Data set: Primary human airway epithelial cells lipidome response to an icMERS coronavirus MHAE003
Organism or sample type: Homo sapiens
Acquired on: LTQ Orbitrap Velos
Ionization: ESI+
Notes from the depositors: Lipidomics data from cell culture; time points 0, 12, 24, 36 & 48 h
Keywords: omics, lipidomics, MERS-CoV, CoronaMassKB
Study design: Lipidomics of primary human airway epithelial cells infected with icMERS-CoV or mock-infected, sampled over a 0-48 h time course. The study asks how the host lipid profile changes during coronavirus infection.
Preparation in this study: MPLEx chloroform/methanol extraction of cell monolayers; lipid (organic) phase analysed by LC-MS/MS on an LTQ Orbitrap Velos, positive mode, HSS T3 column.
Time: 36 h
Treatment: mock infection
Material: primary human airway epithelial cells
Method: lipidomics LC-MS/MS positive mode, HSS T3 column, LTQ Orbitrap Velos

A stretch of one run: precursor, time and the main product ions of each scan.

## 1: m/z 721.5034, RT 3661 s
184.0269:100 185.0243:14 371.2913:4 560.4474:4 580.5399:7 618.8829:4 645.8385:4 662.7488:5 663.6263:7 664.4873:16 689.6606:4 702.7616:3 703.8949:9 704.6882:3

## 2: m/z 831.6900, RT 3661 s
184.0869:100 186.0954:2 646.7799:5 667.8113:6 668.8081:6 669.8300:19 813.9070:15

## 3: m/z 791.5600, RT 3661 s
124.9993:5 184.0726:100 185.0762:30 186.0770:23 187.0801:2

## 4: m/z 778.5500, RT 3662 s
264.2720:45 390.3215:9 598.7277:100 600.7266:16 616.7238:25 636.6527:8 637.7100:9 654.7168:9 655.6760:6 663.6244:21 734.7336:52 735.7034:42 743.7529:7 760.7302:9

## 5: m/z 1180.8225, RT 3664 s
583.3721:13 658.7362:25 676.9581:10 694.8738:100 740.1133:13 837.9940:16 905.1558:22 993.1068:11 1017.8849:24 1019.0476:53 1123.3961:14 1136.2463:15 1163.1487:27 1163.9906:11

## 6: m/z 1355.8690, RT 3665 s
472.2770:15 550.8558:12 553.5659:12 606.7058:19 638.5906:18 782.9956:17 788.9039:39 971.2946:30 993.9458:20 1064.9160:100 1153.1266:16 1171.5699:21 1337.4645:16 1339.8374:15

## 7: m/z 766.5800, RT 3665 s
366.3681:43 375.2842:36 390.3234:35 392.3112:100 509.5930:23 625.6492:85 662.6364:27 663.6101:36 668.5801:19 707.6997:56 709.7985:21 723.5889:70 748.7045:98 749.5903:28

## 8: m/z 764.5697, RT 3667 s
184.0719:16 184.9550:6 579.6033:26 584.8125:5 623.7324:10 663.6581:44 664.6627:37 665.5482:100 666.2273:8 705.2449:8 706.7568:8 721.7871:14 746.7389:10 747.7349:8

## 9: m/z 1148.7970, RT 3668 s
423.2519:36 505.5124:28 536.3763:44 588.5095:26 659.8272:35 660.7885:37 662.9976:32 810.6779:37 892.8773:26 987.1357:29 1037.0620:43 1096.1427:24 1117.3346:100 1131.0104:35

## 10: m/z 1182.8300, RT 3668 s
311.3584:16 416.1509:15 523.6905:26 597.5702:13 695.8860:19 841.0607:18 1020.2345:50 1021.1414:100 1089.1559:13 1123.2222:19 1140.9843:13 1165.2491:64 1165.8639:23 1168.0652:16

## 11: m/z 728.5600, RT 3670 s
339.3176:23 364.3166:15 365.3262:7 390.3161:100 391.4014:2 392.3469:9 587.6140:3 710.6735:15

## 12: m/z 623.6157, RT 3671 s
264.2676:79 265.2525:39 265.2688:37 282.2787:94 283.2820:55 300.2886:88 300.3252:24 301.2920:57 310.3112:26 341.3596:34 511.2591:89 567.3231:45 604.6409:33 605.6481:100
